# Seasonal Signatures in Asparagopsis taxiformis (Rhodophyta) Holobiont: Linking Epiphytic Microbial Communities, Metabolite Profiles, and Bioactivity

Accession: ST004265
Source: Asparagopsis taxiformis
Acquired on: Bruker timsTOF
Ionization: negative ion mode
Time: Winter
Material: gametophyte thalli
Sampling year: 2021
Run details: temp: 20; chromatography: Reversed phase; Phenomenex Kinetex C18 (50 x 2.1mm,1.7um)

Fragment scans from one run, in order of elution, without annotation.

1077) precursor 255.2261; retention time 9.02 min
Dominant (30-100%): 255.2330. Intermediate (10-30%): 256.2363. Minor (0-10%): 257.2396.

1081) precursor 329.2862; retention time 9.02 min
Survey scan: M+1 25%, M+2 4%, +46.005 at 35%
Dominant (30-100%): 329.2878. Minor (0-10%): 295.2469 311.2642 311.2774 313.2566.

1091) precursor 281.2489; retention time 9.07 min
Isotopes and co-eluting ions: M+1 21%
Dominant (30-100%): 281.2485. Minor (0-10%): 207.4612.

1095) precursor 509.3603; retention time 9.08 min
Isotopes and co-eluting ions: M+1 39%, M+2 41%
Dominant (30-100%): 113.0620.

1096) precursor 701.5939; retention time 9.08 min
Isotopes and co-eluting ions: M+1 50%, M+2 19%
Dominant (30-100%): 312.2897 641.5752 642.5769. Intermediate (10-30%): 126.9038 313.2916 476.2786 516.2939 643.5828. Minor (0-10%): 112.9793 264.9286 496.2861 497.2686 498.2928.

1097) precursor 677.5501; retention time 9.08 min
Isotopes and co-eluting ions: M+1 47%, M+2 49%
Dominant (30-100%): 126.9059.

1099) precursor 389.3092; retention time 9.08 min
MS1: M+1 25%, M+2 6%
Dominant (30-100%): 227.1997.

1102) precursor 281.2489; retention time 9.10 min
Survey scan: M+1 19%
Dominant (30-100%): 281.2486. Minor (0-10%): 264.9031.

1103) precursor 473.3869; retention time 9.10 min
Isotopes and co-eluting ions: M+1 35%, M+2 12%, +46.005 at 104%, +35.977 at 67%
Dominant (30-100%): 473.3849.

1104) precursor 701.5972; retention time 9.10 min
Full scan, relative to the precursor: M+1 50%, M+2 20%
Dominant (30-100%): 312.2875 641.5725 642.5788. Intermediate (10-30%): 643.5746. Minor (0-10%): 264.9852 313.2925 314.2990 476.2839 496.2808 516.2914 641.4595 655.4153 699.5310.

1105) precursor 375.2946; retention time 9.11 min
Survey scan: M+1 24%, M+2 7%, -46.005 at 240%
Dominant (30-100%): 281.2481.

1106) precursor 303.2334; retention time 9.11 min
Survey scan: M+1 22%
Dominant (30-100%): 303.2331. Minor (0-10%): 256.2386.

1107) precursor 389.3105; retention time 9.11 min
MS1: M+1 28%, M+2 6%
Dominant (30-100%): 329.2892.

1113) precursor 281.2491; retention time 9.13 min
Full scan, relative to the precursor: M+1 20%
Dominant (30-100%): 281.2489.

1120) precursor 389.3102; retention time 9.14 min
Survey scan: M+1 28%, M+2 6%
Dominant (30-100%): 329.2870 330.2950.

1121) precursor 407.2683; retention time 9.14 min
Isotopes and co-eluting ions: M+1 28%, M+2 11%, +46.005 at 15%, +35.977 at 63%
Dominant (30-100%): 389.2543. Intermediate (10-30%): 390.2534 407.2644. Minor (0-10%): 390.2347 391.2355.

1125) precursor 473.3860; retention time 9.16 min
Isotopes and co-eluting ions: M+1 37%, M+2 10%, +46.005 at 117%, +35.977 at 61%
Dominant (30-100%): 219.0853 387.2740 473.3808. Intermediate (10-30%): 126.9025 457.3533.

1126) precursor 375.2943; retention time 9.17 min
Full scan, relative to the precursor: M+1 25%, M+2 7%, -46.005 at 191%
Dominant (30-100%): 281.2497.

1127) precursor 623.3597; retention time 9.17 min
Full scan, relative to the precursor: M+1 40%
Dominant (30-100%): 126.9033 295.2699.

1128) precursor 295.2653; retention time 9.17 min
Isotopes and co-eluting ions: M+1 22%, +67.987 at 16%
Dominant (30-100%): 238.9141 295.2657.

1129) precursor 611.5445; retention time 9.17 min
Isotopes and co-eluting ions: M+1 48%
Dominant (30-100%): 281.2491. Intermediate (10-30%): 282.2524. Minor (0-10%): 533.3546.

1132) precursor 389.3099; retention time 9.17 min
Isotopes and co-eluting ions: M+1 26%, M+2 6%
Dominant (30-100%): 329.2897.

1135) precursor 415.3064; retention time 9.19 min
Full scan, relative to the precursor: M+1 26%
Dominant (30-100%): 255.2316.

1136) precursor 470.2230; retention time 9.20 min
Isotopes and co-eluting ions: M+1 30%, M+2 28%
Dominant (30-100%): 390.2562 391.2569 408.2683 409.2658. Intermediate (10-30%): 390.2388 393.2193.

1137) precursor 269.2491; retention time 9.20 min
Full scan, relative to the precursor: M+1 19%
Dominant (30-100%): 269.2498. Intermediate (10-30%): 178.8673.

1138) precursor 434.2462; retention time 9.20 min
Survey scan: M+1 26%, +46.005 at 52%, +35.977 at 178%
Dominant (30-100%): 126.9074 361.0131.

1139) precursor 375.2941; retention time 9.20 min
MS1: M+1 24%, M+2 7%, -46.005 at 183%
Dominant (30-100%): 281.2482.

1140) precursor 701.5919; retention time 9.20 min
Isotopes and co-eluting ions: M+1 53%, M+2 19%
Dominant (30-100%): 312.2904 641.5728 642.5779. Intermediate (10-30%): 655.4226 656.4203. Minor (0-10%): 126.9022 291.1564 305.0043 315.1564 477.2849 643.5681 643.5857.

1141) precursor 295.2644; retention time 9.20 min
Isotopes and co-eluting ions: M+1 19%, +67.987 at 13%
Dominant (30-100%): 295.2630. Intermediate (10-30%): 238.9135.

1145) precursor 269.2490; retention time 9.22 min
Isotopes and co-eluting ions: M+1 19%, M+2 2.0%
Dominant (30-100%): 269.2490. Minor (0-10%): 113.3903.
